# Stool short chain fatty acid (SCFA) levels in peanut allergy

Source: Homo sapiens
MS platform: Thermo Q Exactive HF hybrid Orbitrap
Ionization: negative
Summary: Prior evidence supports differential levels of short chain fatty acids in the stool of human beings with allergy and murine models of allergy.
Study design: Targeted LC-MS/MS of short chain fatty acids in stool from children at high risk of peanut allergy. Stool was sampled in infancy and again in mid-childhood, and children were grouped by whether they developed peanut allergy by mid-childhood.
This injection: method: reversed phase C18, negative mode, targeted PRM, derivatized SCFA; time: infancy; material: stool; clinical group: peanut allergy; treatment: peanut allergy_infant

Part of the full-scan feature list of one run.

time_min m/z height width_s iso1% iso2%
7.83 199.8991 8.4e3 3 - -
7.83 348.9901 5.4e3 3 - -
7.83 298.8878 5.1e3 39 - -
7.83 425.1463 4.9e3 2 - -
7.84 165.8937 1.0e4 29 - -
7.84 384.8631 4.9e3 8 - -
7.84 380.9234 4.8e3 3 - -
7.84 168.0020 4.9e3 9 - -
7.84 167.0707 4.6e3 4 - -
7.85 301.0310 5.6e3 11 - -
7.86 223.0950 1.1e4 3 - -
7.86 207.8787 5.5e3 7 - -
7.86 365.8897 8.5e3 2 - -
7.87 174.9155 1.7e4 9 - -
7.87 308.1449 1.2e4 3 - -
7.87 235.8635 8.9e3 10 - -
7.87 308.9075 5.4e3 21 - -
7.87 444.8919 4.9e3 11 - -
7.87 261.8927 4.9e3 17 - -
7.88 280.0943 2.5e4 3 - -
7.88 199.8991 7.4e3 1 - -
7.88 343.0902 6.3e3 2 - -
7.88 216.9665 4.9e3 15 - -
7.88 209.8336 4.8e3 7 - -
7.88 255.9511 1.4e4 64 - -
7.88 216.9371 5.2e3 8 - -
7.89 273.0635 1.7e4 3 - -
7.89 293.8853 1.4e4 64 - -
7.89 305.1260 9.5e3 2 - -
7.89 193.0901 5.6e3 3 - -
7.89 264.9096 5.4e3 11 - -
7.90 283.9473 7.3e3 3 - -
7.90 199.8987 7.3e3 2 - -
7.90 209.9188 6.9e3 61 - -
7.90 323.9387 5.2e3 22 - -
7.90 249.0305 5.0e3 16 - -
7.90 182.9455 6.9e3 18 - -
7.90 322.9983 4.9e3 2 - -
7.91 247.0838 5.7e3 2 - -
7.91 172.9291 5.5e3 9 - -
7.91 256.9374 4.8e3 10 - -
7.92 180.9305 7.6e3 9 - -
7.92 193.9263 5.5e3 29 - -
7.92 270.9489 4.7e3 7 - -
7.92 339.9123 8.2e3 9 - -
7.92 301.9347 6.8e3 9 - -
7.92 222.0876 5.7e3 7 - -
7.92 199.0585 5.1e3 6 - -
7.92 242.0340 4.7e3 2 - -
7.93 317.8927 5.9e3 8 - -
7.93 187.8884 5.0e3 8 - -
7.93 209.8336 4.6e3 5 - -
7.93 199.8992 8.2e3 3 - -
7.93 175.9928 7.2e3 3 - -
7.93 482.8781 6.1e3 13 - -
7.93 210.0406 5.8e3 11 - -
7.93 201.0151 4.7e3 2 - -
7.94 223.0916 1.5e4 3 - -
7.94 184.0246 1.2e4 4 - -
7.94 173.9959 1.9e4 4 - -
7.94 365.9028 4.8e3 4 - -
7.95 266.9482 1.2e4 4 - -
7.95 229.0718 7.0e3 8 - -
7.95 243.0111 6.4e3 8 - -
7.95 206.0069 1.2e4 4 - -
7.95 204.9367 5.1e3 12 - -
7.95 328.9477 4.9e3 4 - -
7.95 343.8942 4.9e3 5 - -
7.95 174.9967 2.3e4 8 - -
7.95 379.1940 6.7e3 2 - -
7.95 207.9841 5.9e3 14 - -
7.96 316.1981 2.2e4 3 20 -
7.96 266.1151 2.0e4 4 - -
7.96 220.0727 1.4e4 4 - -
7.96 181.0159 1.1e4 8 - -
7.96 369.8613 1.0e4 53 - -
7.96 355.8558 5.5e3 11 - -
7.96 210.9297 4.7e3 5 - -
7.96 294.9857 1.2e4 6 - -
7.96 171.0194 4.9e3 2 - -
7.96 380.9235 4.8e3 4 - -
7.96 153.9811 4.7e3 3 - -
7.97 277.9145 1.2e4 63 - -
7.97 199.8992 9.2e3 2 - -
7.97 309.8569 9.0e3 46 - -
7.97 460.8577 5.3e3 18 - -
7.97 384.8632 4.6e3 4 - -
7.98 185.0814 1.4e4 7 - -
7.98 171.9465 7.2e3 34 - -
7.98 242.8760 5.9e3 4 - -
7.98 415.8672 5.8e3 5 - -
7.98 240.9031 4.7e3 3 - -
7.98 174.9138 2.2e4 4 - -
7.98 235.8610 1.2e4 4 - -
7.98 295.8822 5.4e3 5 - -
7.98 411.8554 5.2e3 19 - -
7.98 168.0020 4.9e3 2 - -
7.99 385.9396 8.3e3 59 - -
7.99 196.9466 7.7e3 7 - -
7.99 237.9077 5.8e3 20 - -
7.99 151.0393 5.6e3 14 - -
7.99 163.8967 2.3e4 49 - -
7.99 182.9212 6.7e3 3 - -
7.99 248.8915 5.5e3 2 - -
8.00 252.9037 2.9e4 76 - -
8.00 229.1318 1.9e4 2 - -
8.00 363.0953 1.4e4 3 - -
8.00 185.9156 9.0e3 24 - -
8.00 160.9348 7.3e3 29 - -
8.00 345.8648 4.8e3 7 - -
8.01 219.9501 1.3e4 5 - -
8.01 207.9849 5.2e3 2 - -
8.01 297.1534 2.1e4 13 - -
8.01 323.0015 1.3e4 2 - -
8.01 314.8745 1.1e4 56 - -
8.02 307.1417 1.1e4 3 - -
8.02 368.0870 9.8e3 2 - -
8.02 239.0150 8.8e3 1 - -
8.03 246.8866 2.7e4 63 - -
8.03 396.8918 2.6e4 64 - -
8.06 361.0828 3.0e4 3 - -
8.06 325.9937 2.5e4 7 - -
8.06 366.0356 3.0e4 4 - -
8.07 317.9516 2.9e4 8 - -
8.07 332.0273 2.4e4 4 - -
8.07 180.9289 1.7e4 6 - -
8.07 323.0844 1.6e4 5 - -
8.07 232.9351 3.0e4 92 - -
8.07 436.0225 3.0e4 4 - -
8.07 225.5719 2.7e4 4 - -
8.07 355.0659 2.5e4 5 - -
8.07 196.9407 2.0e4 8 - -
8.08 159.9786 2.0e4 2 - -
8.08 434.9989 2.0e4 2 - -
8.08 154.9954 1.9e4 4 - -
8.09 268.0942 3.0e4 3 - -
8.09 290.0763 2.5e4 2 - -
8.09 351.9696 2.3e4 1 - -
8.09 271.9214 2.2e4 6 - -
8.09 254.9171 2.3e4 4 - -
8.10 390.8750 1.3e4 3 - -
8.10 430.8620 1.0e4 2 - -
8.10 308.9167 1.8e4 3 - -
8.10 336.0818 1.7e4 2 - -
8.10 350.9241 1.7e4 1 - -
8.10 201.1128 1.5e4 3 - -
8.10 343.8676 1.4e4 3 - -
8.10 403.8792 1.3e4 4 - -
8.10 150.9820 1.2e4 4 - -
8.10 182.8961 1.0e4 3 - -
8.10 326.1882 6.8e3 2 - -
8.11 307.8564 1.2e4 3 - -
8.11 322.9047 9.7e3 2 - -
8.11 302.8995 2.0e4 5 - -
8.11 226.9177 1.6e4 3 - -
8.11 301.9186 1.6e4 4 - -
8.11 200.9978 1.1e4 3 - -
8.11 205.8394 1.1e4 2 - -
8.11 320.9773 1.0e4 2 - -
8.11 464.8792 9.2e3 2 - -
8.11 222.9617 9.1e3 1 - -
8.11 318.9526 9.1e3 2 - -
8.11 202.9862 8.5e3 2 - -
8.12 215.0096 1.6e4 2 - -
8.12 232.9316 1.4e4 3 - -
8.12 314.9243 1.2e4 2 - -
8.12 199.8991 1.2e4 3 - -
8.12 207.8367 1.2e4 2 - -
8.12 309.8568 1.1e4 2 - -
8.12 369.8614 9.2e3 3 - -
8.12 157.0498 9.0e3 2 - -
8.12 407.8730 8.5e3 2 - -
8.12 232.9979 8.0e3 1 - -
8.12 163.8967 2.1e4 3 - -
8.12 247.9238 1.6e4 3 - -
8.12 293.8852 1.3e4 3 - -
8.12 399.9205 1.3e4 3 - -
8.12 186.9335 1.1e4 2 - -
8.12 227.0924 8.7e3 2 - -
8.12 292.1284 8.0e3 2 - -
8.12 323.9097 8.0e3 1 - -
8.12 174.9258 7.0e3 1 - -
8.12 475.8605 5.7e3 2 - -
8.13 420.8419 1.9e4 4 - -
8.13 176.8167 1.5e4 2 - -
8.13 217.8656 1.4e4 2 - -
8.13 327.9745 1.3e4 3 - -
8.13 279.9551 1.2e4 2 - -
8.13 223.9024 9.3e3 1 - -
8.13 224.9215 9.2e3 2 - -
8.13 342.9480 6.6e3 1 - -
8.13 207.8772 6.3e3 1 - -
8.13 284.9324 6.2e3 2 - -
8.13 350.8588 5.5e3 1 - -
8.13 250.8876 1.2e4 2 - -
8.13 429.8603 1.2e4 2 - -
8.13 246.9653 1.2e4 2 - -
8.13 187.9413 1.1e4 3 - -
8.13 182.9881 1.0e4 3 - -
8.13 456.8623 9.6e3 1 - -
